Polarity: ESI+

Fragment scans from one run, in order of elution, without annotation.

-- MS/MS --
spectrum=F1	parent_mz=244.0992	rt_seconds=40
    244.098 = 999
    108.044 = 117
    170.057 = 108
    135.046 = 53
    181.075 = 53
    163.086 = 47
    188.087 = 47
    176.031 = 45
    201.974 = 45
    159.972 = 44
    187.120 = 44
    226.123 = 44
    123.042 = 41
    185.038 = 41

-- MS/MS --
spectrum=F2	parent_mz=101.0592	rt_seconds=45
    101.059 = 999
    79.514 = 137
    83.043 = 87

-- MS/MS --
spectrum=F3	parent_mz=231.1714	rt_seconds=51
    231.172 = 999
    132.107 = 259
    186.174 = 109
    185.164 = 81
    185.089 = 63
    99.041 = 61
    183.010 = 59
    225.033 = 59
    130.089 = 57
    198.105 = 57
    101.061 = 55
    176.020 = 55
    213.099 = 55
    168.137 = 53

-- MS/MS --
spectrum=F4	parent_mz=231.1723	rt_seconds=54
    86.095 = 999
    185.172 = 165
    231.172 = 140
    178.051 = 132
    117.079 = 125
    181.020 = 125
    187.127 = 88
    136.006 = 73
    99.988 = 70
    213.082 = 70
    186.057 = 59
    98.974 = 48
    198.972 = 44
    215.086 = 44

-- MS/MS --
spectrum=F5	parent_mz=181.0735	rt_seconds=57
    181.072 = 999
    124.047 = 297
    90.951 = 134
    167.974 = 131
    159.967 = 115
    99.003 = 100
    155.030 = 97
    141.954 = 94
    135.095 = 91
    176.979 = 91
    122.108 = 84
    137.039 = 84
    101.016 = 81
    117.986 = 69

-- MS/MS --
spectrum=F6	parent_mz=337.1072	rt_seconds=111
    337.105 = 999
    320.159 = 50
    166.073 = 48
    328.825 = 48
    333.201 = 48
    136.073 = 43
    200.133 = 43
    228.907 = 43
    236.875 = 43
    279.126 = 43
    311.018 = 43
    147.112 = 38
    222.113 = 38
    225.132 = 38

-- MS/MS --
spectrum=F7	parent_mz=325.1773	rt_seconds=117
    325.176 = 999
    207.112 = 101
    323.160 = 46
    252.094 = 42
    300.948 = 37
    208.120 = 35
    109.107 = 33
    144.045 = 33
    303.294 = 33
    183.046 = 32
    203.070 = 32
    141.072 = 31
    187.057 = 27
    189.103 = 27

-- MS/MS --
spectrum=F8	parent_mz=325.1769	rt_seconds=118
    325.180 = 999
    207.116 = 144
    208.122 = 28
    107.064 = 24
    285.277 = 23
    134.085 = 21
    123.049 = 20
    133.089 = 20
    189.074 = 18
    224.024 = 17
    275.093 = 17
    124.074 = 16
    189.106 = 16
    320.031 = 15

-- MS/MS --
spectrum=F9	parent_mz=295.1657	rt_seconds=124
    295.162 = 999
    195.114 = 297
    101.061 = 66
    122.097 = 66
    277.123 = 66
    192.039 = 59
    235.142 = 59
    265.066 = 59
    83.047 = 55
    200.052 = 55
    230.086 = 52
    291.107 = 52
    179.090 = 48
    121.086 = 46

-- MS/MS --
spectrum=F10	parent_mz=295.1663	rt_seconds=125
    295.168 = 999
    195.110 = 111
    86.094 = 49
    196.119 = 41
    131.083 = 34
    178.108 = 34
    99.127 = 33
    102.064 = 32
    116.999 = 32
    101.055 = 30
    284.918 = 30
    136.076 = 29
    133.078 = 28
    154.076 = 28

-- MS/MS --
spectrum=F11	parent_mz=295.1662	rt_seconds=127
    295.168 = 999
    86.095 = 101
    133.074 = 87
    195.117 = 72
    293.134 = 63
    278.103 = 62
    293.171 = 59
    234.209 = 48
    274.048 = 47
    256.048 = 45
    87.101 = 43
    125.114 = 41
    201.013 = 41
    198.001 = 40

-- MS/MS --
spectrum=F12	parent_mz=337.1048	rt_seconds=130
    337.105 = 999
    299.131 = 124
    317.142 = 85
    143.089 = 70
    197.121 = 68
    187.085 = 66
    335.193 = 66
    266.097 = 62
    244.058 = 60
    258.180 = 57
    301.150 = 57
    174.044 = 55
    271.102 = 53
    129.103 = 51
